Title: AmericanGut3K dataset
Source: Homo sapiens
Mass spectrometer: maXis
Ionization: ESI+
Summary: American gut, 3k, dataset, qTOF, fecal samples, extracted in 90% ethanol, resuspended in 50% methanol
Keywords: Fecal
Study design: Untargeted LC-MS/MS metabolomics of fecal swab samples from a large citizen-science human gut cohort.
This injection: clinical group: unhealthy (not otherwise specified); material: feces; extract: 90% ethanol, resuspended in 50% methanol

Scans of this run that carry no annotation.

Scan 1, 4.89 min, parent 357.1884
357.189 100
95.086 3
355.244 3
355.113 2
265.221 2
107.089 2
267.130 2
299.171 2
247.166 2
280.108 2
96.991 2
126.130 2
177.090 2
309.144 2

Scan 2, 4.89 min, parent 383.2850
171.138 100
172.141 11
365.252 10
366.259 3
381.191 3
173.143 1

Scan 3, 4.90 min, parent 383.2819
171.138 100
172.141 11
365.254 10
366.256 3
173.142 2
239.147 1
177.110 1
303.216 1

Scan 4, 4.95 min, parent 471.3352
171.138 100
453.306 18
172.141 10
454.309 5
471.332 3
133.085 3
89.059 2
177.111 2
455.313 1

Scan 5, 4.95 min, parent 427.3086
171.138 100
409.278 19
172.142 10
410.279 5
133.086 2
215.161 2
173.146 1
197.136 1
425.295 1
107.086 1
225.003 1

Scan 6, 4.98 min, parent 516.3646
171.138 100
514.359 24
497.331 20
172.141 12
89.060 5
133.086 4
498.335 4
177.111 2
303.216 1
516.360 1

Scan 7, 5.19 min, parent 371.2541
177.055 100
145.028 40
369.134 38
285.112 37
161.059 13
286.116 12
151.075 11
178.059 10
371.258 10
219.063 9
253.085 9
245.080 9
117.032 8
175.073 7

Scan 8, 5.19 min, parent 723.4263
411.249 100
412.255 30
721.430 16
405.164 7
413.262 7
177.048 5
661.408 4
178.061 4
591.004 4
372.260 4
429.262 4
471.264 4
131.073 3
296.108 3

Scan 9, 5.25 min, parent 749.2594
177.055 100
381.133 32
437.191 24
406.167 18
369.136 16
412.205 16
382.139 16
146.032 15
707.292 14
145.028 13
257.076 13
746.555 13
183.114 12
747.443 12

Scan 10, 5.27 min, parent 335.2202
335.218 100
333.192 4
333.156 4
145.027 4
306.903 4
153.127 4
109.094 3
293.267 3
277.178 3
227.105 3
227.202 3
188.142 3
197.023 3
81.070 3

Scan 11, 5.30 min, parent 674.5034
674.512 100
657.467 33
357.147 21
342.199 19
117.089 15
335.707 15
658.482 13
555.444 12
97.068 11
555.259 11
133.081 11
646.323 11
348.159 11
359.148 11

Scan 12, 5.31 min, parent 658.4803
117.090 100
175.131 56
233.175 31
658.478 18
655.320 13
291.219 12
465.342 11
89.057 10
369.184 9
577.389 9
176.133 9
99.083 8
425.310 8
509.266 8

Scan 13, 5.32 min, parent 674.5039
674.497 100
131.071 75
359.147 58
357.141 53
658.480 53
175.136 47
671.330 37
350.265 35
133.089 31
189.106 29
415.720 29
349.261 27
672.446 26
200.116 25

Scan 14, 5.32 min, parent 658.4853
117.090 100
175.133 46
185.154 23
233.178 14
234.177 12
133.088 12
291.224 12
407.295 11
357.143 10
269.206 10
118.095 10
323.203 10
483.346 10
441.324 9

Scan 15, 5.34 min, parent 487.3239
487.325 100
444.163 17
419.184 16
421.135 15
133.100 14
175.152 13
293.210 12
121.100 12
401.099 11
147.118 11
291.207 10
323.263 9
353.238 9
485.327 9

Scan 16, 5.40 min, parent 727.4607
415.280 100
416.287 22
433.295 13
725.342 10
335.221 8
323.254 6
724.321 6
413.259 6
177.115 6
414.274 5
358.280 4
359.286 4
324.265 4
434.304 4

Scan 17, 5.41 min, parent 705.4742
357.279 100
358.283 29
355.258 18
373.274 17
374.280 12
375.299 12
339.266 7
133.101 7
359.286 6
338.253 6
703.432 6
161.136 5
376.297 5
340.282 5

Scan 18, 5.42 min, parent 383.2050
383.206 100
185.118 13
305.162 10
192.143 10
186.120 10
79.054 9
203.165 8
228.177 8
281.097 7
381.258 7
120.088 7
204.028 7
119.083 6
125.094 6

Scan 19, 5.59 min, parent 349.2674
199.169 100
331.263 20
200.172 12
151.149 11
95.085 7
303.268 6
271.195 5
109.101 5
211.169 4
332.267 3
291.192 2
304.269 2
81.067 2
149.095 2

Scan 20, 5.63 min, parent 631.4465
199.169 100
631.446 18
613.417 13
200.173 13
89.059 5
133.086 5
614.420 5
177.111 2
463.253 2
331.247 2
615.424 1
243.195 1

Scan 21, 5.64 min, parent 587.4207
199.169 100
569.390 18
587.419 13
200.173 12
133.086 6
570.391 5
89.060 4
177.112 2
419.224 1
571.397 1
201.176 1
331.248 1
155.143 1

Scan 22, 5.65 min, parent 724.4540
724.455 100
551.308 3
649.454 2
199.173 2

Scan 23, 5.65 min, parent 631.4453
199.169 100
631.445 20
613.414 14
200.173 13
133.086 6
614.421 5
89.059 5
177.112 3
331.252 2
201.174 1
463.249 1
615.420 1

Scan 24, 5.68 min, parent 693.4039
693.407 100
691.459 12
371.156 7
635.401 5
227.201 4
690.452 4
89.061 3
199.165 3
243.168 3
689.414 3
600.449 2
177.115 2
183.148 2
307.229 2

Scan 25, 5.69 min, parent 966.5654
869.580 100
870.584 55
871.596 12
865.640 5
133.083 4
885.546 4
872.591 4
891.612 3
963.539 3
141.055 3
213.220 3
949.519 3
221.141 3
265.159 3

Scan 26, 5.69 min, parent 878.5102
781.530 100
782.538 58
783.542 14
763.521 7
803.555 6
784.550 4
817.375 3
782.383 3
89.058 3
177.110 3
777.566 3
797.508 3
781.428 3
235.134 3

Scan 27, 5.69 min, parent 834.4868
737.503 100
738.507 44
739.509 11
199.169 6
719.496 4
734.560 4
737.380 4
133.085 4
177.110 4
133.105 3
732.539 3
211.149 3
740.519 3
753.470 3

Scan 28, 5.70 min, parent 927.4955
927.497 100
826.557 53
847.600 24
827.560 19
133.085 13
825.561 10
848.600 8
177.111 7
173.076 7
807.542 6
924.488 5
85.097 5
145.106 4
333.170 4

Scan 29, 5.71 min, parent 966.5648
869.582 100
870.583 54
871.587 11
865.619 9
864.631 7
891.634 6
89.058 4
869.355 3
475.227 3
851.560 3
133.085 3
866.641 3
611.318 3
308.261 3

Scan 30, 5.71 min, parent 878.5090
781.530 100
782.534 40
783.528 8
777.579 7
803.575 7
817.386 5
763.515 5
784.545 4
776.581 4
337.218 4
155.073 4
782.473 3
277.193 3
777.517 3

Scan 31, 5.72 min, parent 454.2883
313.273 100
314.274 21
199.168 13
85.101 10
391.209 7
452.231 5
451.234 5
83.084 4
339.142 4
257.175 4
437.307 4
315.278 4
419.025 4
357.236 4

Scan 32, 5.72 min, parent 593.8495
591.367 100
556.354 82
133.084 49
553.871 40
89.059 31
556.848 30
517.363 28
177.109 26
221.138 21
85.099 20
545.868 19
512.417 16
554.379 13
551.409 13

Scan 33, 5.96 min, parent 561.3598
561.362 100
512.325 38
512.833 20
510.356 13
509.849 8
558.367 8
221.138 6
513.333 6
559.301 6
102.068 5
558.325 5
501.326 5
375.200 5
265.167 5

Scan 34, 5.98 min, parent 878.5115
781.530 100
782.533 44
783.537 13
781.460 5
777.559 5
133.085 3
763.509 3
89.058 3
797.496 3
803.577 2
131.072 2
784.541 2
177.120 2
785.531 2

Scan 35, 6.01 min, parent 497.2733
497.271 100
446.280 51
446.781 13
377.240 13
227.206 12
437.249 12
89.060 11
495.193 10
177.112 10
317.214 9
173.020 9
231.143 8
393.824 8
461.372 7

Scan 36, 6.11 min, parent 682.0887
133.086 100
680.104 92
89.061 74
680.437 70
682.088 50
247.206 38
679.416 37
177.110 36
676.407 30
678.407 30
117.092 29
85.102 28
674.765 26
87.043 25

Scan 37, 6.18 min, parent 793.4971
790.997 100
791.503 94
133.086 51
177.111 34
89.059 31
247.206 18
221.138 16
291.231 13
782.488 11
265.166 11
790.554 9
121.064 8
451.232 8
144.077 8

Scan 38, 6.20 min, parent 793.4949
227.201 100
790.553 60
790.998 35
791.553 31
791.498 30
228.205 18
133.086 17
89.059 15
177.112 10
221.139 7
773.528 6
595.330 6
247.206 5
291.230 5

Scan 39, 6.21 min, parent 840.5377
840.538 100
837.501 5
838.003 4
227.201 3
639.356 3
838.506 2
836.581 2
228.204 2
133.086 1

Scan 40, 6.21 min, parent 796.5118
796.512 100
793.477 7
793.979 6
595.330 3
794.477 3
227.200 2
792.553 2
133.086 2
89.059 2
228.204 1
177.111 1

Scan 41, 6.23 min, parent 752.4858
752.486 100
749.451 3
551.303 3
749.953 3
133.086 2
227.200 2
750.454 2

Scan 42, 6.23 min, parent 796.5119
796.513 100
595.332 3
227.201 3
793.478 2
228.203 2
792.561 2
793.978 2
133.085 2

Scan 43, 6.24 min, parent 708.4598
708.460 100
507.277 3
705.426 2
705.929 2
133.086 1

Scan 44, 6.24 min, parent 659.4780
227.201 100
659.478 16
228.204 15
641.449 10
133.086 7
89.059 6
642.450 3
177.112 3
463.251 2
221.138 2
229.207 1
359.279 1
247.206 1

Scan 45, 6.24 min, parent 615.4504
227.201 100
228.204 15
615.452 14
597.422 13
133.086 7
89.059 6
598.425 5
177.112 4
419.227 2
229.207 1
221.141 1
121.064 1
599.426 1

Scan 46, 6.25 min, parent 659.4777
227.201 100
659.477 26
228.204 17
641.448 16
133.085 8
89.059 5
642.450 5
177.111 4
463.252 2
597.421 2
229.206 2
221.137 2
643.453 1
271.226 1

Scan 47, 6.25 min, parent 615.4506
227.200 100
228.204 15
615.451 13
597.421 12
133.086 5
89.059 5
598.424 4
177.112 3
229.206 2
419.226 2
221.138 1

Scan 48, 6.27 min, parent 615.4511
227.201 100
615.451 21
597.421 19
228.204 17
598.425 6
133.085 6
89.059 5
177.112 3
553.393 2
229.207 2
419.224 1
599.427 1
221.137 1
359.281 1

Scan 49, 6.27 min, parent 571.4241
227.201 100
553.395 17
228.204 15
571.425 11
554.398 5
133.086 5
89.059 3
177.112 3
229.207 2
375.198 1
555.401 1

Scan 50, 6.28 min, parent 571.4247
227.201 100
228.204 16
553.395 16
571.424 10
133.086 5
554.398 4
89.060 4
177.112 2
229.207 2
375.198 1
555.399 1
221.139 1

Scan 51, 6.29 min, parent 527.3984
227.201 100
228.204 16
509.369 15
527.398 5
510.372 5
133.086 4
89.059 3
177.112 2
229.206 2
511.375 1

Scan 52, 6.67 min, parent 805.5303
805.527 100
801.582 5
802.574 5
177.115 4
326.284 4
804.000 3
750.417 3
133.083 3
802.793 3
131.077 3
569.334 3
749.410 3
751.389 3
307.261 3

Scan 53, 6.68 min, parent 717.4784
717.476 100
133.084 4
177.111 3
89.059 3
715.466 2
353.220 2
135.119 2
184.074 1
655.367 1
221.140 1
87.045 1
131.068 1
714.372 1
715.522 1

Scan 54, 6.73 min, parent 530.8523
255.232 100
256.237 18
133.085 17
89.060 12
529.329 8
522.842 7
530.848 6
276.154 6
265.171 5
522.344 5
525.306 4
211.207 4
261.137 4
397.258 4

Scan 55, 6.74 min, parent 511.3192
511.317 100
255.232 66
256.235 11
133.085 9
177.112 6
227.199 4
117.091 3
89.059 3
509.312 3
500.332 3
211.205 2
95.085 2
508.844 2
175.135 2

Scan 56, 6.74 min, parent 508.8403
255.232 100
256.233 21
507.288 13
89.058 10
500.829 9
133.084 8
500.332 7
508.837 6
177.110 6
188.105 4
211.209 4
387.248 4
447.273 4
254.145 3

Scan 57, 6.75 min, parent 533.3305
533.331 100
255.232 60
531.383 27
531.350 18
256.230 5
188.104 5
227.199 5
522.346 4
177.113 3
530.852 3
315.219 3
144.075 3
377.210 3
133.084 3

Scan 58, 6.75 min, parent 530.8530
255.233 100
256.235 12
89.058 11
133.084 8
529.328 8
131.071 4
211.206 4
417.238 4
85.102 3
177.111 3
166.091 3
333.186 3
337.217 3
523.342 3

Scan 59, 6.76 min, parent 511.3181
511.317 100
255.232 51
256.237 15
227.201 6
133.086 5
509.312 4
211.204 4
89.059 3
188.100 3
210.115 3
177.113 2
333.190 2
500.832 2
83.086 2

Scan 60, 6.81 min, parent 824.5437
824.543 100
255.230 2
595.329 2
820.591 2
256.234 2

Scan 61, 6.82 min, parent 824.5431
824.543 100
820.591 2
255.232 2
595.332 2
256.235 1

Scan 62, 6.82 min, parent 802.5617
255.232 100
256.236 18
133.085 9
802.562 7
89.059 6
177.111 5
387.311 3
221.137 2
257.236 2
299.258 2
265.165 1
134.088 1
353.216 1

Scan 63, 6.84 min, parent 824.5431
824.543 100
595.329 3
820.593 3
255.232 2
256.234 2

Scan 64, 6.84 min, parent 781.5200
779.513 100
781.521 10

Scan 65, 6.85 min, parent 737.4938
735.487 100
737.493 10
507.278 1

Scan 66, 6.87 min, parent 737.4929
735.487 100
737.494 10
507.276 1

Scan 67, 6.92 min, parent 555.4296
255.232 100
537.399 23
256.236 17
555.430 11
538.403 6
133.086 3
89.060 2
177.112 2
257.238 1
539.407 1
552.270 1

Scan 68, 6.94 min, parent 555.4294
255.232 100
256.236 18
537.399 17
555.429 7
538.405 5
552.269 4
133.085 4
89.059 3
257.239 2
177.111 1
553.272 1
331.172 1

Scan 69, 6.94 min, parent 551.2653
255.231 100
551.266 38
537.401 12
256.235 9
509.256 3
435.216 3
421.198 2
463.211 2
523.273 2
409.239 2
133.085 1
177.114 1
393.203 1
407.220 1

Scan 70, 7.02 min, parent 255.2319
255.229 100
133.088 7
236.201 7
195.011 7
123.111 6
202.126 5

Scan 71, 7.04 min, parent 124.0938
107.062 100
84.047 44
83.057 35

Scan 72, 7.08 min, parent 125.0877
125.085 100
107.062 32
84.056 26
84.042 23

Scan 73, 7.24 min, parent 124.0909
124.087 100
83.060 3

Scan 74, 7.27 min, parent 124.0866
124.086 100
107.059 7

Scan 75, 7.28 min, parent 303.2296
303.228 100
292.275 4
118.070 4
173.130 4
197.130 4
265.208 4
81.066 3
137.131 3
259.245 3
231.120 3
301.113 2

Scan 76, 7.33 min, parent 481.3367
283.265 100
133.086 28
284.269 23
89.059 16
479.338 8
177.110 6
221.135 5
102.066 5
87.043 4
285.277 4
85.100 3
327.206 3
362.225 3
283.228 2

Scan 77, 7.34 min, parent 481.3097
481.307 100
283.263 83
133.085 22
284.266 20
89.059 15
177.112 8
87.045 4
221.139 3
309.189 3
155.096 3
285.271 3
199.128 2
199.171 2
479.323 2

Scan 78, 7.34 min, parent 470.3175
283.262 100
470.316 24
284.265 22
133.089 8
239.232 7
177.111 6
123.118 6
166.090 5
85.101 5
109.100 5
351.203 5
377.220 3
468.360 3
240.241 3

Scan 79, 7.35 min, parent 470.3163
283.263 100
470.318 17
284.263 13
239.235 12
283.191 5
133.087 4
221.230 4
97.100 4
240.247 4
85.101 3
83.084 3
144.070 3
89.060 3
354.184 3

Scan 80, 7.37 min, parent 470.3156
283.264 100
284.267 10
239.238 8
470.320 8
83.084 6
81.068 5
89.060 5
133.086 5
177.113 4
285.276 4
85.068 4
147.110 3
144.080 3
97.101 3

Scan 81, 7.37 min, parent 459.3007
283.263 100
459.294 84
133.085 37
89.059 28
284.267 25
177.112 13
199.171 7
164.102 6
131.073 6
283.224 5
457.335 5
329.248 5
109.097 4
265.164 4

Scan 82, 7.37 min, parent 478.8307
283.263 100
284.269 18
89.060 13
133.085 9
166.093 6
188.105 6
177.108 6
171.136 5
99.080 5
102.071 5
137.131 5
155.195 5
477.316 5
95.083 4

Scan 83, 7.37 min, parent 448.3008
283.263 100
98.984 20
239.234 16
183.174 9
171.141 7
249.256 7
113.100 6
284.266 6
99.080 5
232.135 5
281.244 5
283.210 5
85.101 5
89.059 5

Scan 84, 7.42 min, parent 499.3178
499.323 100
497.347 9
81.069 8
231.074 7
497.310 7
379.375 6
308.292 6
456.350 6
122.104 5
151.150 5
263.908 5
155.150 5
204.181 5
455.322 5

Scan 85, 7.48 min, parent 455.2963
455.297 100
283.268 12
213.171 9
305.718 8
239.181 7
327.010 7
177.109 7
123.118 7
189.107 7
187.147 6
197.128 6
207.177 6
295.203 6
453.282 6

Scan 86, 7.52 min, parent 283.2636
283.265 100
85.100 4
99.113 2
133.086 2
110.106 2
242.246 2
228.128 1
95.084 1

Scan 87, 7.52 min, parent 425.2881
425.291 100
283.265 11
165.090 7
101.098 7
93.068 6
421.239 6
205.195 6
92.034 5
164.101 5
81.048 4
125.130 4
233.150 4
217.116 4
227.195 4

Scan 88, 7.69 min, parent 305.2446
305.248 100
287.147 17
91.054 10
303.150 7
229.147 6
213.054 6
203.879 6
183.070 5

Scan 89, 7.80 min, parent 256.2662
256.264 100
97.097 13
89.059 11
165.100 5

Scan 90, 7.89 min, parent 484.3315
311.295 100
312.296 18
89.059 10
166.090 9
85.099 6
482.352 4
267.263 4
441.284 4
227.202 4
313.302 4
188.101 4
308.218 3
421.238 3
83.084 3

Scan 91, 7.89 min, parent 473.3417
311.295 100
312.299 32
89.061 29
470.348 14
133.086 13
177.110 10
471.334 6
155.099 6
227.208 5
117.085 5
118.094 5
132.831 4
199.121 4
267.270 4
